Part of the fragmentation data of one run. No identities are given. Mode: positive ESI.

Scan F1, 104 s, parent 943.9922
269.0626 5%
450.8716 2%
454.9362 3%
649.9399 9%
679.9803 4%
687.6349 5%
773.3322 4%
940.9696 5%
941.9595 10%
943.9996 100%

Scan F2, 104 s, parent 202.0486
133.9898 11%
185.0114 12%
202.0497 100%

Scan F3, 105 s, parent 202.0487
87.0304 9%
107.9599 3%
151.0145 7%
171.0911 2%
177.9830 7%
178.9540 10%
185.0445 5%
197.0053 4%
202.0482 100%

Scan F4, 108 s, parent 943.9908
286.0372 4%
424.3708 13%
677.9683 7%
772.8580 4%
836.6619 5%
847.8022 10%
902.0015 6%
905.9740 8%
943.9856 100%

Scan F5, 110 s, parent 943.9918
289.9704 4%
418.7505 2%
418.9700 7%
565.9535 3%
619.0543 3%
619.8980 3%
685.0983 2%
845.9684 3%
882.5950 2%
901.9681 2%
924.1929 2%
940.9776 8%
941.4855 4%
943.9919 100%

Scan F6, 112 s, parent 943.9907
177.9283 13%
249.0026 5%
571.8393 3%
621.9085 5%
648.1868 5%
677.9794 6%
805.5894 6%
805.9351 3%
852.2386 4%
940.9882 3%
941.5495 7%
943.9891 100%

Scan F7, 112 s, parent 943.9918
169.9716 7%
170.9703 9%
309.6977 5%
344.9839 9%
453.9536 8%
470.9010 3%
545.9711 7%
590.7682 8%
632.6903 6%
677.8987 5%
772.8405 6%
790.9261 4%
901.9651 3%
943.9791 100%

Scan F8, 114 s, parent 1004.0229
537.4286 6%
545.9235 3%
662.8525 8%
731.9338 8%
789.9709 8%
792.9913 5%
913.6580 5%
943.7834 5%
943.8403 8%
943.9854 100%
945.0127 16%
945.9821 7%
946.4335 3%
951.8862 8%

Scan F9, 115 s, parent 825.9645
250.8758 3%
253.8778 3%
263.8952 9%
313.9359 3%
339.9052 4%
347.9452 3%
375.9231 6%
416.9280 3%
579.1840 3%
583.9218 3%
693.9454 12%
696.9292 3%
744.5148 5%
825.9684 100%

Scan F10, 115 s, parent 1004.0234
249.1064 8%
371.1304 5%
527.5015 3%
621.9259 4%
657.9485 4%
677.9609 5%
769.9426 3%
789.9972 5%
860.6340 8%
943.8930 21%
944.0027 100%
944.9777 15%
946.4359 4%
946.9174 3%

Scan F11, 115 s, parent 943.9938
182.8381 4%
433.9595 3%
434.6667 5%
451.9736 5%
555.8912 5%
565.9628 3%
608.7035 4%
619.4826 1%
620.8834 4%
677.9939 7%
883.9464 3%
896.1541 3%
940.9524 5%
943.9913 100%

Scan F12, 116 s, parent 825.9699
166.0320 6%
245.8926 16%
247.9346 7%
258.9576 6%
330.8880 7%
359.9185 6%
361.9451 8%
454.9366 8%
561.9341 7%
581.9324 10%
693.9556 7%
765.1882 6%
783.9055 7%
825.9665 100%

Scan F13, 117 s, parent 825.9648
225.9319 7%
228.9094 7%
229.9198 6%
241.9474 8%
245.9371 6%
260.1207 7%
449.8946 7%
451.9317 6%
559.8975 6%
581.9339 10%
693.9366 10%
695.9530 9%
822.0654 7%
825.9620 100%

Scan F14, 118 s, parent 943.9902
233.1161 3%
284.1743 2%
358.9191 4%
601.4167 4%
790.0002 5%
818.9677 3%
834.7087 2%
881.5823 6%
882.4260 2%
884.9835 3%
940.3912 5%
941.4670 6%
943.9895 100%

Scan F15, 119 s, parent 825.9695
165.0548 6%
212.9234 6%
234.9345 6%
242.9458 7%
244.8732 7%
245.8967 18%
335.8887 6%
337.9025 7%
358.8850 9%
395.1506 6%
469.9175 6%
581.9412 18%
583.9545 8%
825.9700 100%

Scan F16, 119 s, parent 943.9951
212.9106 6%
294.9754 3%
382.8785 6%
395.4764 10%
424.4840 7%
469.7751 8%
509.8974 3%
525.9419 6%
679.9868 8%
779.1049 5%
844.0740 3%
866.7031 8%
941.4728 14%
943.9891 100%

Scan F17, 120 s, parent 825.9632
228.9377 7%
241.9402 8%
275.9014 5%
299.9323 11%
359.9160 7%
360.9059 7%
376.9062 6%
581.8809 8%
582.9149 5%
583.9346 6%
693.9711 9%
695.8657 5%
695.9246 7%
825.9634 100%

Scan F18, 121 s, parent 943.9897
143.0545 8%
265.9036 6%
453.9404 6%
480.9506 7%
493.9359 9%
545.9403 6%
590.1477 5%
644.0160 6%
668.6312 7%
748.8290 6%
902.0059 6%
939.3627 4%
943.9916 100%

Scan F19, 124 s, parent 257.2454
89.0618 58%
95.0866 100%
109.0988 82%
158.1253 47%
232.9517 49%
240.2267 66%
241.2186 42%
250.9398 66%

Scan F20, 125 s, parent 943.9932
494.5255 4%
524.7370 5%
627.8102 5%
641.1315 5%
657.9555 7%
677.9824 14%
793.1443 3%
793.9661 5%
861.8505 5%
872.8099 4%
940.8567 5%
940.9691 9%
941.9833 2%
943.9875 100%

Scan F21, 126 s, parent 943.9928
132.9900 7%
280.2257 6%
353.1564 7%
377.8828 11%
408.9174 6%
545.9555 4%
581.5243 6%
733.1053 4%
789.9775 3%
813.8204 5%
833.6418 4%
901.9832 5%
933.8262 4%
943.9876 100%

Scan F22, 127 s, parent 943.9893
266.0373 10%
351.1768 6%
352.8101 7%
494.0163 5%
514.7894 5%
566.9525 6%
625.0799 7%
657.8663 7%
658.9573 4%
677.9772 5%
682.4320 6%
789.9330 7%
902.0041 5%
943.9954 100%

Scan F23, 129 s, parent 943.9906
217.0856 6%
339.2163 5%
380.8714 6%
424.4703 8%
433.9004 5%
433.9446 4%
500.7762 5%
535.0239 3%
628.7322 3%
655.3373 3%
748.7575 5%
791.0911 5%
901.9854 3%
943.9945 100%

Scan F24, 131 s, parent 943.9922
348.0491 6%
478.7714 2%
545.9671 7%
546.0936 3%
566.9516 5%
675.8876 6%
789.9679 3%
803.0347 5%
917.2968 5%
922.9507 5%
943.9891 100%

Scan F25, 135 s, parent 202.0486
87.0316 17%
101.0539 6%
116.9740 10%
131.0710 15%
156.9889 6%
163.0143 10%
178.9901 5%
202.0493 100%

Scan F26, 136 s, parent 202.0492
83.0196 6%
83.0325 4%
87.0324 8%
144.0952 14%
147.0797 10%
159.9704 11%
174.0548 11%
178.9736 13%
202.0495 100%

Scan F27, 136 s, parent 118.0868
107.9505 20%
118.0864 100%

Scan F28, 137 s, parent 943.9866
190.0134 10%
250.8817 12%
325.2070 3%
422.9558 10%
480.4767 11%
557.7646 6%
589.1787 8%
608.9800 11%
795.8568 7%
881.9597 5%
883.9858 8%
901.9448 6%
927.6915 7%
943.9992 100%

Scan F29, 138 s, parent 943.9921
294.8733 5%
306.2135 2%
319.9196 4%
341.9414 7%
499.8821 2%
631.2571 4%
657.9513 6%
668.7747 3%
678.0025 3%
788.4293 7%
941.4669 7%
943.9965 100%

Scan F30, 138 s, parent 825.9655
236.9681 9%
258.9347 7%
263.9016 26%
266.8842 19%
337.8590 7%
337.9040 12%
386.9503 10%
467.9210 9%
471.9362 8%
547.4035 7%
582.9399 9%
583.9502 9%
693.9623 10%
825.9614 100%

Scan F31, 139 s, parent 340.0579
153.0497 9%
187.0236 18%
207.1165 14%
230.0700 13%
238.0574 16%
299.1342 27%
304.0096 16%
321.2757 16%
340.0575 100%

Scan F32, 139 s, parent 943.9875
425.4857 10%
474.8529 5%
690.6131 3%
696.9323 5%
724.8214 7%
742.8790 5%
804.3418 4%
882.9542 6%
885.9454 9%
902.0139 5%
902.9768 7%
940.9852 7%
941.5010 6%
943.9807 100%

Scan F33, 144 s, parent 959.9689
240.9830 20%
319.9287 16%
324.8934 23%
393.9300 14%
397.8994 14%
581.9392 11%
657.8654 19%
705.0527 23%
713.9888 13%
897.2192 12%
901.9672 14%
941.0061 16%
957.9965 52%
959.9709 100%

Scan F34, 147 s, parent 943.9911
579.6934 5%
622.0390 2%
641.0145 4%
684.9550 2%
734.7516 6%
922.0038 8%
923.9453 5%
940.6949 2%
941.5001 5%
941.6882 3%
943.9960 100%

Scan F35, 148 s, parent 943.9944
130.0595 8%
192.8921 8%
545.9622 9%
560.0802 8%
581.7941 4%
642.0291 4%
643.0595 6%
659.8392 8%
859.1921 10%
902.0143 9%
902.0697 8%
927.1708 4%
943.9908 100%

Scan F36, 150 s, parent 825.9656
229.9220 7%
245.8874 6%
254.9280 6%
264.8783 6%
337.8984 9%
446.2888 8%
449.9119 6%
451.9249 7%
469.9214 7%
471.9093 8%
581.9178 7%
583.9332 6%
693.9539 8%
825.9611 100%

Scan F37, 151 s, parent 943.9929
209.0758 6%
217.0901 5%
329.9846 6%
350.9362 3%
454.7650 3%
566.9420 3%
687.6988 5%
709.8754 5%
840.3905 4%
845.9782 3%
880.4673 3%
903.7263 4%
940.9995 6%
943.9938 100%

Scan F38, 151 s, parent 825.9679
244.8860 5%
245.8893 7%
245.9354 7%
263.8987 5%
303.9188 5%
318.9350 5%
321.9286 5%
392.9461 6%
449.9258 6%
581.9392 13%
599.9639 5%
693.9433 6%
694.9536 5%
825.9684 100%

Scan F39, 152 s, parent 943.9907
312.9775 7%
322.0074 3%
397.9512 6%
413.9406 6%
434.7230 7%
498.8258 5%
565.9674 14%
594.1174 3%
643.9409 5%
790.9418 5%
822.8539 3%
853.9705 5%
901.9960 3%
944.0033 100%

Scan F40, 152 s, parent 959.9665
211.0942 27%
250.9132 41%
280.8382 31%
361.2281 35%
432.9332 36%
485.3177 29%
501.8141 30%
661.3890 49%
677.9134 52%
693.9576 32%
726.6683 46%
785.9497 28%
864.8285 28%
957.9826 100%

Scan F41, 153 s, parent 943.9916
516.3474 5%
565.9135 5%
603.0438 7%
611.8202 4%
632.7176 7%
698.5949 7%
883.1425 4%
901.7288 6%
943.9941 100%

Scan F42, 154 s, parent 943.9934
339.9434 4%
342.8997 4%
375.0321 5%
426.4783 4%
506.7342 3%
506.8379 4%
537.7990 4%
545.9580 5%
570.7919 4%
749.1573 3%
765.1552 3%
789.9891 3%
797.0013 4%
944.0016 100%

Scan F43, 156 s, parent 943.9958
173.1328 6%
297.0352 7%
342.9190 5%
466.1779 4%
516.9299 7%
548.9653 9%
553.9971 5%
565.9548 4%
644.0217 8%
697.9100 3%
747.4211 6%
790.0074 4%
884.0159 6%
943.9902 100%

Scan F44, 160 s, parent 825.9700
156.8261 8%
209.0709 9%
245.8872 17%
263.9034 13%
339.9012 8%
403.0769 8%
405.8924 10%
461.0049 12%
469.9239 10%
540.9688 9%
554.0352 7%
581.9415 12%
693.9629 10%
825.9589 100%

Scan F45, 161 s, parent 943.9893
113.0368 2%
265.1170 10%
441.1102 4%
442.4911 9%
541.9258 4%
591.2135 7%
601.9217 6%
654.8760 2%
943.9884 100%

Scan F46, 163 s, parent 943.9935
320.9120 12%
366.8615 3%
377.8854 8%
385.8489 5%
424.4618 7%
433.9272 4%
527.8321 9%
536.8647 5%
540.8143 5%
550.8719 5%
565.9522 6%
789.9852 7%
884.1791 7%
943.9938 100%

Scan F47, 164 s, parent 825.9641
245.9065 11%
247.8933 9%
247.9317 10%
275.9071 7%
299.9291 7%
301.8840 6%
315.8628 8%
337.9024 10%
451.9197 10%
467.9024 7%
497.9557 7%
581.9313 19%
730.1014 9%
825.9673 100%

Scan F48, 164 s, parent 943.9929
324.9476 11%
545.9556 5%
546.9333 8%
565.9417 6%
576.6700 5%
650.8589 5%
657.9496 8%
733.0958 9%
789.0745 7%
823.5829 6%
886.0629 7%
899.3759 7%
902.0027 6%
943.9955 100%

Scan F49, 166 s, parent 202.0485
167.0153 6%
177.9803 17%
193.0353 12%
202.0475 100%

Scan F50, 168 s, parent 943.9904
247.9451 60%
346.1251 52%
357.2772 55%
424.4854 95%
677.9844 47%
712.6562 68%
721.9381 50%
742.6258 34%
823.8203 60%
855.8146 100%
904.0441 35%
922.0200 19%

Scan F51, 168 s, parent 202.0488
148.0368 8%
162.0367 5%
202.0482 100%

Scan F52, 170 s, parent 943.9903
131.0024 7%
272.8392 8%
424.4677 10%
453.9435 13%
586.6927 11%
622.0386 11%
682.8038 8%
769.9766 10%
789.9797 6%
902.0298 12%
903.0107 10%
909.3174 7%
942.0096 6%
943.9899 100%

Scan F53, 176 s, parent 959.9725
252.9443 9%
263.0527 10%
414.2524 9%
480.4930 12%
515.9949 12%
565.8693 13%
579.1648 7%
682.1136 9%
713.9633 10%
828.5853 10%
940.9758 15%
958.0021 29%
958.0495 15%
959.9728 100%

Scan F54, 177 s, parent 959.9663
196.1094 9%
297.9460 9%
343.9776 8%
431.9492 11%
439.0079 8%
451.4706 14%
451.9516 9%
545.9547 8%
565.9486 12%
619.4618 11%
826.9798 12%
940.9799 8%
957.9858 20%
959.9650 100%

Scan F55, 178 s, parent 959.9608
250.9074 13%
267.9946 12%
335.9202 9%
357.8839 11%
424.4667 18%
446.8313 14%
458.1292 11%
638.6472 11%
789.9732 12%
820.7901 10%
836.5594 9%
940.9863 15%
957.9855 16%
959.9683 100%

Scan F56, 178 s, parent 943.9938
210.7737 4%
414.8688 3%
480.4919 5%
506.8916 4%
601.8822 6%
604.0929 4%
677.9712 11%
790.0191 7%
902.0067 6%
943.9864 100%

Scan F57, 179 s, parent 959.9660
237.0594 13%
342.9312 17%
355.9229 10%
359.9467 13%
478.9730 10%
507.4985 11%
575.6219 11%
618.7748 9%
622.0135 14%
682.8818 13%
826.0032 11%
940.9674 17%
957.9777 29%
959.9727 100%

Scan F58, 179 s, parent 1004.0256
84.9080 12%
249.9311 11%
279.1583 10%
332.7710 14%
574.2227 11%
629.7120 6%
662.8869 13%
699.5367 5%
790.0070 9%
861.0237 12%
943.8478 7%
943.9921 100%
944.9968 16%
945.9999 12%

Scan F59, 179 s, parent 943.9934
341.9004 10%
352.1016 7%
388.9252 3%
453.9558 10%
461.0906 8%
593.9508 7%
657.3542 10%
659.9234 8%
678.9854 6%
700.7411 5%
789.9532 7%
799.6278 6%
894.1683 5%
943.9898 100%

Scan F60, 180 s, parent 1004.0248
84.9105 8%
371.1472 4%
484.8063 11%
537.0228 4%
551.7001 5%
606.9485 4%
641.7745 8%
686.9523 8%
699.1052 10%
764.8337 5%
902.0356 5%
943.9837 100%
944.9996 20%
946.0164 9%

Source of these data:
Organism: Staphylococcus aureus
Mass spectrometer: maXis
Preparation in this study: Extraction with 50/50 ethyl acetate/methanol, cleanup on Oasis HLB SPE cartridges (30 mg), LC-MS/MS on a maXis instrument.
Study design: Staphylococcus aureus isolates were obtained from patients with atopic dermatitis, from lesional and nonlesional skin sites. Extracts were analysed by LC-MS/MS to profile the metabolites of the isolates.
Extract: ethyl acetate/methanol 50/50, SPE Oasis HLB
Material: bacterial isolate extract
Clinical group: atopic dermatitis
Study: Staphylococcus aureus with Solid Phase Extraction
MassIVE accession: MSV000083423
